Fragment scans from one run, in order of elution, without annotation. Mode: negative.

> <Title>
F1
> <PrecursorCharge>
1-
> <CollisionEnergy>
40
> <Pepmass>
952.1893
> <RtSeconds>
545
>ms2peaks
115.9286 | 8
125.0462 | 8
214.8909 | 8
214.9111 | 100
300.9913 | 37
341.9290 | 8
581.2941 | 9
664.3223 | 8
$$$$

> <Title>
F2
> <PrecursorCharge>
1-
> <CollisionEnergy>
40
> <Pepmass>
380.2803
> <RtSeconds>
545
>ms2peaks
74.0236 | 92
146.9598 | 36
147.9650 | 29
154.1289 | 7
174.9553 | 66
175.9587 | 51
243.9495 | 13
269.0006 | 8
300.9985 | 47
318.2448 | 35
336.2542 | 80
380.2815 | 100
$$$$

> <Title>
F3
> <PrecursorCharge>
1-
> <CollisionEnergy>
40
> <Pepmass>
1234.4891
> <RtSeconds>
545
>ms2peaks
112.9839 | 38
300.9366 | 19
300.9966 | 100
301.0563 | 15
301.1110 | 21
378.3708 | 16
598.1775 | 19
713.7562 | 15
720.6584 | 20
918.3701 | 18
1028.7323 | 20
1038.0540 | 19
1125.2494 | 17
$$$$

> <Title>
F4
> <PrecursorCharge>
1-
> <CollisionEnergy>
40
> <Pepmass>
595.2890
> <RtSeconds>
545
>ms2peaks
70.9417 | 5
78.9579 | 32
112.9845 | 6
152.9946 | 59
241.0155 | 21
241.0727 | 6
279.2337 | 32
300.9965 | 19
370.1609 | 9
452.8756 | 6
595.2889 | 100
$$$$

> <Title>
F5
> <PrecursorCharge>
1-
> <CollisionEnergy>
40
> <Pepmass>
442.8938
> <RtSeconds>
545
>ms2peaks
102.9557 | 100
112.9856 | 24
170.9459 | 23
214.2463 | 61
214.2725 | 28
238.9313 | 53
279.2329 | 74
300.9899 | 26
404.4400 | 6
$$$$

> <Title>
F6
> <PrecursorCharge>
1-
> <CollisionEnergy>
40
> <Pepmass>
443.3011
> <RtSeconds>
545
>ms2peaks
102.9556 | 78
112.9845 | 20
163.0605 | 5
170.9453 | 15
238.9312 | 33
279.2330 | 100
300.9976 | 28
306.9208 | 9
312.1006 | 4
361.9035 | 4
369.3054 | 4
$$$$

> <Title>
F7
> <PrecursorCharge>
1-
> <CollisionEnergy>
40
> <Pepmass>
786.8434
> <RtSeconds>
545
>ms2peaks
300.9676 | 96
301.0124 | 100
467.9285 | 20
712.2040 | 37
712.3462 | 40
$$$$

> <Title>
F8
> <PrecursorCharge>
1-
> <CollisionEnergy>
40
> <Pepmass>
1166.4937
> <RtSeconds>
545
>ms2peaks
112.9849 | 15
159.1051 | 8
215.1312 | 100
300.9949 | 22
353.0641 | 7
427.7504 | 9
452.8432 | 8
523.0651 | 9
546.7079 | 7
$$$$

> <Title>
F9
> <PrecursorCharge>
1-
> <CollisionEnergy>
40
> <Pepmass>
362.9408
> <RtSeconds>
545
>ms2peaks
71.0494 | 5
96.9590 | 25
98.9558 | 7
98.9634 | 4
102.9886 | 6
114.9875 | 16
130.9826 | 44
158.9776 | 100
216.9051 | 3
226.9660 | 42
227.2028 | 5
294.1819 | 41
295.1754 | 22
295.2284 | 32
300.9981 | 40
302.9890 | 7
323.0059 | 4
$$$$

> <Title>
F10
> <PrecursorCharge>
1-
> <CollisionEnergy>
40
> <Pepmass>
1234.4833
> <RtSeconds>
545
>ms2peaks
112.9843 | 23
192.0606 | 12
234.0745 | 13
248.9589 | 16
300.9619 | 25
301.0037 | 100
710.7323 | 25
1126.7936 | 14
$$$$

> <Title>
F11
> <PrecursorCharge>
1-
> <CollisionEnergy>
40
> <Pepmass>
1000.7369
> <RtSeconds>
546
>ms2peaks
279.2328 | 100
300.9566 | 34
301.0119 | 31
710.8398 | 12
1000.7392 | 72
$$$$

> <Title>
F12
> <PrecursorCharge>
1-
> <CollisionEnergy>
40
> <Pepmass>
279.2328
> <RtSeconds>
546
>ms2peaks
214.2219 | 3
279.2329 | 100
$$$$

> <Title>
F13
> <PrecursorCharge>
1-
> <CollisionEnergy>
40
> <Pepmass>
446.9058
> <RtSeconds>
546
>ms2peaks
118.9659 | 3
146.9602 | 44
160.9775 | 1
168.9690 | 1
174.9553 | 100
225.0104 | 3
242.9431 | 40
254.8117 | 1
288.9095 | 1
300.9817 | 5
308.9092 | 1
310.9355 | 7
397.9267 | 1
$$$$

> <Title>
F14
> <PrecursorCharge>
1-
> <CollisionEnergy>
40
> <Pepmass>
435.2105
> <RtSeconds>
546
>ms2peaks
78.9581 | 3
152.9964 | 2
167.0871 | 13
205.1581 | 7
216.1472 | 11
216.1726 | 3
238.9940 | 1
261.9784 | 1
300.9935 | 3
326.9945 | 1
358.9930 | 1
415.0052 | 1
419.1819 | 7
435.2105 | 100
$$$$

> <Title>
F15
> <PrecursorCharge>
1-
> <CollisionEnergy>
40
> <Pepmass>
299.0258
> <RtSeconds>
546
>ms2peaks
54.9244 | 5
68.9290 | 4
79.9569 | 7
94.9245 | 7
149.0100 | 9
150.9883 | 32
151.0017 | 4
152.9684 | 9
158.8945 | 6
190.9955 | 6
208.9784 | 6
238.9938 | 10
259.0036 | 8
266.9637 | 32
268.9462 | 9
278.9910 | 19
282.9950 | 100
$$$$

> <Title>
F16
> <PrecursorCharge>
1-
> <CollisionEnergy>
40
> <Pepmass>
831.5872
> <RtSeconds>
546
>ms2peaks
300.9746 | 100
301.0171 | 42
385.3107 | 20
404.8733 | 23
489.2973 | 19
709.3808 | 28
771.0282 | 21
$$$$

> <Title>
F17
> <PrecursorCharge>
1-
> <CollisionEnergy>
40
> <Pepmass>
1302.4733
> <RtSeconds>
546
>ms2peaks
112.9838 | 22
142.0562 | 15
300.9652 | 27
301.0077 | 100
480.9771 | 15
661.3380 | 18
709.7833 | 33
902.3740 | 16
$$$$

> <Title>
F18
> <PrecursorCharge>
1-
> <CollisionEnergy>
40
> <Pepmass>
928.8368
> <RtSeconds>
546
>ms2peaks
214.2088 | 100
214.2352 | 56
300.9978 | 48
318.3867 | 11
413.1456 | 11
455.0276 | 10
726.4161 | 11
$$$$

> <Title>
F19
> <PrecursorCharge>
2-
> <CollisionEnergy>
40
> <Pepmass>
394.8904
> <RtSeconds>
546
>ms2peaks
102.9480 | 64
146.9377 | 100
174.9571 | 9
190.9281 | 97
214.7180 | 43
214.7559 | 24
214.7912 | 10
221.6735 | 17
221.6959 | 20
225.8346 | 9
250.9967 | 10
258.9169 | 20
300.9930 | 20
314.9938 | 10
326.1873 | 48
326.2798 | 20
363.2623 | 10
563.3604 | 9
$$$$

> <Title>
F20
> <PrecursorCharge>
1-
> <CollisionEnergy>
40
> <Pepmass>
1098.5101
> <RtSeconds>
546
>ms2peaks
112.9852 | 51
216.8709 | 100
216.8972 | 65
257.1377 | 20
300.9979 | 55
781.3498 | 23
$$$$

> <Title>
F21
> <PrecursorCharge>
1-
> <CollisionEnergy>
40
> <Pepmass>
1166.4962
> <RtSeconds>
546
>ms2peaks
112.9858 | 65
180.9736 | 45
226.7773 | 44
248.9648 | 61
261.8740 | 53
267.1212 | 42
300.9738 | 54
301.0077 | 100
332.3293 | 44
586.7703 | 52
$$$$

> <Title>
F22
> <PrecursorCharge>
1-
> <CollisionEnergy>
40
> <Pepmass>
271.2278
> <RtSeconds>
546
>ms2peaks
59.0127 | 53
137.1259 | 4
202.9939 | 9
204.9915 | 12
223.0014 | 6
250.9945 | 9
271.2279 | 100
$$$$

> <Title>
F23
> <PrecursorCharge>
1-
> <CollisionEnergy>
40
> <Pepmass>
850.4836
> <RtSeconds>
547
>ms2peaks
67.0161 | 40
86.9953 | 35
118.9204 | 43
300.9683 | 94
301.0105 | 100
531.0555 | 39
539.7937 | 44
629.3760 | 36
$$$$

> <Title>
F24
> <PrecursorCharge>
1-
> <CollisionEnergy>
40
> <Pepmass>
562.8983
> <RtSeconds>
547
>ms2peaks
59.0129 | 3
89.0244 | 3
112.9767 | 3
112.9845 | 12
215.0872 | 9
215.1136 | 13
222.9629 | 4
253.0929 | 14
254.1008 | 7
277.2225 | 2
279.2331 | 64
280.2026 | 3
280.2364 | 100
281.2424 | 4
290.9487 | 11
300.9887 | 6
358.9417 | 3
502.2990 | 3
$$$$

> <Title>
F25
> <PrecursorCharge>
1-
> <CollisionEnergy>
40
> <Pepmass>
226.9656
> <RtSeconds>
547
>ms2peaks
70.9984 | 5
86.9936 | 9
92.9952 | 5
102.9878 | 13
114.9878 | 18
130.9825 | 70
140.9960 | 5
142.9936 | 12
152.9968 | 2
158.9776 | 100
159.0097 | 3
163.0005 | 6
178.9923 | 11
181.0740 | 8
187.0022 | 3
206.9897 | 10
207.0086 | 3
210.9750 | 3
$$$$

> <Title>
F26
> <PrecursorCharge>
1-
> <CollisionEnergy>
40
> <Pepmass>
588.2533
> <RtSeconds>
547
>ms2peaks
78.9581 | 9
105.1012 | 9
112.9845 | 83
180.9744 | 11
233.9621 | 9
248.9641 | 26
255.2331 | 100
300.9894 | 51
316.9508 | 19
452.2776 | 71
520.2684 | 17
$$$$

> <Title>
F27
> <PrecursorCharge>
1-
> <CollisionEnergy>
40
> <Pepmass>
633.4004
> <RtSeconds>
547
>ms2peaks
55.4393 | 12
62.5054 | 17
62.5086 | 34
103.4270 | 14
112.9855 | 27
118.4174 | 15
147.5245 | 13
169.5083 | 13
229.6046 | 14
291.2814 | 13
300.9839 | 100
339.5367 | 13
$$$$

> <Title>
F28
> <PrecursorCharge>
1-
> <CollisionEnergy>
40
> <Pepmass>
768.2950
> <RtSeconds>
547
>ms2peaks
57.0687 | 2
78.9578 | 14
96.9523 | 2
168.0436 | 6
224.0724 | 3
279.2331 | 100
280.2367 | 38
281.2485 | 62
300.9453 | 3
301.0072 | 8
428.9135 | 3
711.4733 | 3
$$$$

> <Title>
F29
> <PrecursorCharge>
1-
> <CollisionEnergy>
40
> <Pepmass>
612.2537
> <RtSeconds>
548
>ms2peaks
78.9583 | 22
180.0560 | 19
279.2361 | 29
300.9771 | 85
382.1711 | 19
476.2788 | 100
$$$$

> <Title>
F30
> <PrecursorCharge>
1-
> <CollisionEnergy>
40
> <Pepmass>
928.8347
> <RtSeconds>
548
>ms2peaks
183.1476 | 14
211.1000 | 16
301.0020 | 100
589.2907 | 18
709.6038 | 40
$$$$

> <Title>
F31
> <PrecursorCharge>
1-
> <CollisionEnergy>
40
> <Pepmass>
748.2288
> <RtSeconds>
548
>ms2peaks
58.0539 | 9
72.0305 | 9
78.9583 | 13
84.9508 | 9
118.9543 | 10
215.1206 | 100
215.1460 | 19
255.2346 | 19
281.2496 | 25
300.9711 | 19
301.0097 | 23
520.1061 | 11
$$$$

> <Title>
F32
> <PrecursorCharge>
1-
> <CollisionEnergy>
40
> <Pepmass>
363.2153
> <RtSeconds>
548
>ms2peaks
98.9557 | 5
102.9885 | 5
114.9875 | 22
130.9828 | 51
141.1294 | 8
158.9778 | 100
215.1113 | 13
215.1494 | 6
215.1811 | 4
226.9655 | 44
249.2249 | 6
295.1878 | 9
295.2280 | 98
301.0008 | 4
302.9918 | 10
322.9937 | 4
345.2491 | 9
363.2158 | 9
$$$$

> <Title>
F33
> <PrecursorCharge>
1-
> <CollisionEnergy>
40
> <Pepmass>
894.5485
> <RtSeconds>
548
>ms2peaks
80.9217 | 10
86.0614 | 10
112.9846 | 100
217.1457 | 11
270.8109 | 9
300.9891 | 62
855.5215 | 10
$$$$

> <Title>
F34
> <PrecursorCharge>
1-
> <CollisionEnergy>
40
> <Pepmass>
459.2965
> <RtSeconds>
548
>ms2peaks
55.9359 | 9
57.9143 | 8
279.2332 | 100
300.9890 | 65
323.2785 | 27
$$$$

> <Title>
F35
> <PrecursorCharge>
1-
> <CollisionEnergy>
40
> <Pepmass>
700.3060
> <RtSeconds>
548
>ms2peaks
63.9691 | 7
112.9855 | 26
213.8075 | 30
213.8335 | 100
269.9277 | 8
300.9946 | 38
304.7887 | 8
$$$$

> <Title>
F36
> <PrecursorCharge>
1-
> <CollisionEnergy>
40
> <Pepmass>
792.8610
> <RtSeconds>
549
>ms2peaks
146.1048 | 19
220.9820 | 20
300.9767 | 100
301.0183 | 30
711.9462 | 35
$$$$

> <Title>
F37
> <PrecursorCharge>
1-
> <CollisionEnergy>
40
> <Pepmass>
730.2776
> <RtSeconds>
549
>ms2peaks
89.8921 | 14
197.1136 | 15
197.9039 | 12
300.9907 | 100
471.9979 | 12
567.6754 | 12
710.5789 | 32
$$$$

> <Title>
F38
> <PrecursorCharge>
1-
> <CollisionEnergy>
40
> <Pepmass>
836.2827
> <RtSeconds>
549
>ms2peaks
112.9848 | 24
300.9465 | 35
301.0021 | 100
413.0198 | 29
$$$$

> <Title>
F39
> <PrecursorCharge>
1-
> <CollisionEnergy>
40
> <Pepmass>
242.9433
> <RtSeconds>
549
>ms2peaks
118.9652 | 14
146.9602 | 67
160.9760 | 3
174.9553 | 100
202.9922 | 1
222.9990 | 1
$$$$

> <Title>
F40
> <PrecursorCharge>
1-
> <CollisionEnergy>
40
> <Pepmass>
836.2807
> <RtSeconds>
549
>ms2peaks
112.9858 | 13
137.1490 | 8
214.9787 | 100
231.8183 | 8
300.9790 | 21
312.3546 | 9
344.9074 | 7
423.2838 | 8
450.3733 | 7
$$$$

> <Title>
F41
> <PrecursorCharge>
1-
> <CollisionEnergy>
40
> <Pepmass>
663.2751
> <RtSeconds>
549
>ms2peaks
72.9530 | 11
78.9581 | 14
159.0928 | 13
227.8041 | 10
241.0134 | 13
279.2366 | 17
298.0775 | 11
300.9846 | 100
365.7260 | 11
595.2988 | 30
$$$$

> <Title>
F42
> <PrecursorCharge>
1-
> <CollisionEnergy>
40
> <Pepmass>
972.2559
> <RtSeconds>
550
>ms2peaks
112.9851 | 21
170.1781 | 13
300.9870 | 100
403.8508 | 12
407.8442 | 12
604.3751 | 16
648.5275 | 13
652.8129 | 12
710.2302 | 30
$$$$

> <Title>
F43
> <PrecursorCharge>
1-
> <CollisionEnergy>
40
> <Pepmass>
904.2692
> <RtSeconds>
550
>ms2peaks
112.9853 | 20
290.8814 | 12
301.0016 | 100
514.6282 | 11
667.6894 | 14
711.1874 | 36
804.5497 | 12
$$$$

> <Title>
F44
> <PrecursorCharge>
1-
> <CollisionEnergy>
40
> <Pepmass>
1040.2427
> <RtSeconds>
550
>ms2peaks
131.0860 | 22
300.9314 | 27
300.9958 | 100
359.1032 | 19
627.5313 | 19
840.2516 | 21
$$$$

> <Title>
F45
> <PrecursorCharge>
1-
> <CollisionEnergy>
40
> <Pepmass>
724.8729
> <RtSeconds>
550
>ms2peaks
111.9941 | 8
112.9855 | 15
215.8902 | 100
279.2333 | 15
300.9807 | 28
347.9487 | 10
$$$$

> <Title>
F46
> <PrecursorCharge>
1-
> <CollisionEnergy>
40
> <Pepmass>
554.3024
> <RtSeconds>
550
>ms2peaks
78.9584 | 10
107.0073 | 5
224.0705 | 8
236.9115 | 5
262.8003 | 4
262.8333 | 5
279.2335 | 89
284.2486 | 6
301.0028 | 11
504.3102 | 100
$$$$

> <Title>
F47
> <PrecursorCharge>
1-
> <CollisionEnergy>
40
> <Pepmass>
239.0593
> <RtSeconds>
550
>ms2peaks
74.9895 | 7
80.1146 | 1
91.0210 | 7
93.0008 | 2
102.9556 | 46
112.9855 | 3
149.0102 | 4
178.9943 | 3
190.9942 | 4
199.0013 | 2
206.9996 | 2
218.9893 | 3
219.0099 | 3
223.0280 | 100
$$$$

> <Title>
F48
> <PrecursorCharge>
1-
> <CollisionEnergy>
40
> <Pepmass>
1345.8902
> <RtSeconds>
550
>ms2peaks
113.0063 | 8
213.7489 | 100
237.0840 | 8
279.2337 | 55
301.0001 | 33
504.3091 | 32
723.5040 | 8
766.5400 | 22
892.8130 | 10
1265.3207 | 8
$$$$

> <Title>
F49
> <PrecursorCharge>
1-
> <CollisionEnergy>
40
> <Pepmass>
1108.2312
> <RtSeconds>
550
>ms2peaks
110.1331 | 16
112.9856 | 24
300.9766 | 100
356.8861 | 17
461.8820 | 18
710.0614 | 28
953.0031 | 16
$$$$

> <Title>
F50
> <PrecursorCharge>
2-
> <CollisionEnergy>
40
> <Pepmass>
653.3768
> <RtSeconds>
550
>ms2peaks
134.7474 | 24
179.5750 | 22
255.2321 | 57
279.2316 | 26
300.9719 | 84
301.0129 | 44
397.1364 | 100
711.3346 | 31
1051.6770 | 26
$$$$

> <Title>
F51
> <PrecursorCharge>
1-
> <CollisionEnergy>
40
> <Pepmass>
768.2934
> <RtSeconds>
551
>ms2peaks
78.9578 | 16
112.9845 | 18
168.0437 | 5
171.1661 | 2
224.0713 | 4
279.2003 | 4
279.2328 | 100
280.2366 | 41
281.2485 | 62
300.9774 | 13
373.7273 | 3
710.8796 | 3
$$$$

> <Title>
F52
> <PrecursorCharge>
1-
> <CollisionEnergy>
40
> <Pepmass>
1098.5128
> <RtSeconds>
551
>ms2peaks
112.9855 | 20
155.0533 | 14
300.9866 | 100
407.4968 | 14
643.9281 | 15
710.2041 | 32
$$$$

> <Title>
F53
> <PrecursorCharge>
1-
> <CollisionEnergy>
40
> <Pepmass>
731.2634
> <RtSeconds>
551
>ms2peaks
68.8797 | 13
300.9976 | 100
373.4411 | 14
710.0081 | 40
$$$$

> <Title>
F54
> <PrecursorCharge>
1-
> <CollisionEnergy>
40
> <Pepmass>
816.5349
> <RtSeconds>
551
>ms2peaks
73.0590 | 9
79.0913 | 8
118.8675 | 9
194.1980 | 10
300.9929 | 100
384.0761 | 8
450.4825 | 10
712.4615 | 12
$$$$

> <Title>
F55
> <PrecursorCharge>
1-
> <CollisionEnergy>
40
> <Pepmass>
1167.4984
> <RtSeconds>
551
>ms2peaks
87.0500 | 16
300.9935 | 100
333.9839 | 18
710.9939 | 25
801.8169 | 18
972.0466 | 17
$$$$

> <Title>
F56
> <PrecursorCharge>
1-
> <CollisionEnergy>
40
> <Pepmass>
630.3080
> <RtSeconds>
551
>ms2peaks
52.0633 | 8
110.9746 | 100
300.9925 | 28
301.0488 | 8
375.3911 | 9
509.4515 | 9
526.1138 | 10
$$$$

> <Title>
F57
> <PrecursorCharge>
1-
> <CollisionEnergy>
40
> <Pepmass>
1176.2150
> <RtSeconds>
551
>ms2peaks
107.0107 | 7
112.9854 | 10
113.0569 | 6
148.0400 | 7
300.9885 | 100
319.7206 | 9
586.0056 | 8
716.0794 | 19
1096.7043 | 8
$$$$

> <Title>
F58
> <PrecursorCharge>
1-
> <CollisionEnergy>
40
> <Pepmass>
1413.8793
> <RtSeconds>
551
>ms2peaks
112.9844 | 26
271.7472 | 14
300.9918 | 100
711.0527 | 25
924.1551 | 18
979.7457 | 17
$$$$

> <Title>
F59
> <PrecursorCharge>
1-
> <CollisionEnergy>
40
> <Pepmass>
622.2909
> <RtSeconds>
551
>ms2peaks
102.9570 | 35
218.8632 | 11
300.9927 | 100
530.3670 | 14
$$$$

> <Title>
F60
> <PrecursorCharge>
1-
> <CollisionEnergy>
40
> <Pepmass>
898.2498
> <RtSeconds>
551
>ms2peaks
74.9832 | 19
124.9502 | 19
300.9775 | 100
302.8990 | 19
710.3431 | 38
714.6005 | 21
$$$$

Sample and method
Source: Triticum aestivum
MS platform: Thermo Q Exactive HF-X Orbitrap
Study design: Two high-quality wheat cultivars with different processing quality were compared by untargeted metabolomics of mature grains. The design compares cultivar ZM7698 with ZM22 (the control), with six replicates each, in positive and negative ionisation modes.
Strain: Zhengmai 7698
Material: grain
Method: negative polarity, C18
Extract: 80% methanol
Sample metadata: cultivar: ZM7698
Dataset: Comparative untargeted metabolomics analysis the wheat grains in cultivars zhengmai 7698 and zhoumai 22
